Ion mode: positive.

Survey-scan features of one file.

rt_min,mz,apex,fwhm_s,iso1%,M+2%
6.92,705.583,5.1e3,5,-,-
6.92,229.142,4.6e3,3,-,-
6.94,312.361,8.4e3,3,-,-
6.94,255.945,6.8e3,5,-,-
6.95,627.533,6.7e3,31,41,-
6.95,400.378,4.7e3,3,29,-
6.95,225.911,1.0e4,29,-,-
6.95,450.290,5.5e3,8,18,-
6.96,115.963,8.7e3,32,12,-
6.96,184.985,7.7e3,30,-,-
6.96,184.002,6.9e3,4,-,-
6.96,413.269,5.4e3,22,-,-
6.96,185.114,6.4e3,30,-,-
6.96,261.130,4.7e3,2,-,-
6.97,478.329,2.2e4,4,22,-
6.97,309.203,9.6e3,3,17,-
6.97,217.104,6.2e3,26,-,-
6.97,472.353,5.5e3,5,-,-
6.97,255.942,5.5e3,3,-,-
6.97,343.285,4.9e3,4,-,-
6.98,526.312,1.1e4,3,24,-
6.98,471.339,1.6e4,3,-,-
6.98,189.619,1.3e4,3,26,-
6.98,470.335,8.9e3,2,-,-
6.99,299.257,3.4e4,3,17,-
6.99,281.247,2.0e4,3,18,-
6.99,337.205,1.5e4,2,17,-
6.99,378.231,1.1e4,3,23,-
6.99,396.202,9.1e3,3,22,-
6.99,362.250,8.9e3,3,-,-
6.99,263.237,8.3e3,3,-,-
6.99,355.214,8.2e3,2,-,-
6.99,178.113,5.8e3,3,-,-
6.99,169.107,5.3e3,3,-,-
6.99,508.339,1.8e4,3,22,-
6.99,253.251,1.1e4,3,-,-
6.99,367.320,8.9e3,4,25,-
7.00,808.582,2.6e4,2,41,-
7.00,480.404,2.3e4,4,27,-
7.00,804.548,1.5e4,2,44,-
7.00,778.533,1.4e4,2,31,-
7.00,752.517,1.4e4,3,-,-
7.00,780.547,1.3e4,3,39,-
7.00,448.291,1.1e4,2,-,-
7.00,441.188,8.1e3,3,22,-
7.00,409.763,7.7e3,2,43,-
7.00,828.549,7.4e3,2,49,-
7.00,754.536,6.3e3,2,33,-
7.00,403.232,5.8e3,2,-,-
7.00,628.382,5.3e3,3,-,-
7.00,516.350,4.8e3,5,-,-
7.01,151.034,8.3e3,16,-,-
7.02,572.369,3.3e4,2,23,-
7.02,566.276,2.9e4,2,37,-
7.02,588.256,7.5e3,3,-,-
7.02,538.244,4.0e4,3,24,38
7.02,269.643,3.9e4,3,26,-
7.02,518.256,2.5e4,4,-,-
7.02,520.773,1.5e4,3,-,-
7.02,512.283,1.2e4,3,70,-
7.02,529.254,1.0e4,3,53,-
7.02,583.267,8.7e3,3,20,-
7.02,302.616,7.2e3,4,-,-
7.02,752.941,6.5e3,2,91,-
7.02,279.612,6.0e3,4,-,-
7.02,262.637,5.6e3,4,-,-
7.02,367.181,5.6e3,4,41,-
7.02,579.271,5.1e3,3,-,-
7.02,769.912,5.0e3,3,76,-
7.02,620.196,5.0e3,3,41,51
7.03,483.999,3.4e4,2,-,-
7.03,760.927,1.8e4,3,83,-
7.03,261.650,1.7e4,4,29,-
7.03,500.244,1.7e4,4,-,-
7.03,290.139,1.3e4,4,-,-
7.03,940.531,9.4e3,2,44,-
7.03,958.538,9.0e3,3,46,-
7.03,271.984,8.5e3,3,-,-
7.03,459.216,7.9e3,4,-,-
7.03,443.252,6.1e3,3,-,-
7.03,503.289,6.0e3,4,-,-
7.03,495.239,5.2e3,4,-,-
7.03,501.527,5.0e3,2,-,-
7.03,985.612,3.4e4,3,53,20
7.03,482.946,1.8e4,2,-,-
7.03,421.270,1.8e4,4,22,-
7.03,487.914,8.6e3,2,-,-
7.03,485.152,8.4e3,2,-,-
7.03,530.255,6.9e3,2,36,-
7.04,370.365,1.5e4,4,24,-
7.05,523.323,3.2e4,3,-,-
7.05,781.951,1.2e4,3,80,-
7.05,773.963,4.8e3,3,84,-
7.05,532.808,4.7e3,3,-,-
7.05,514.333,3.5e4,3,64,-
7.05,184.073,2.2e4,4,-,-
7.05,531.307,2.1e4,3,53,-
7.05,528.918,1.4e4,3,-,-
7.05,500.800,8.5e3,4,-,-
7.05,291.645,8.5e3,3,-,-
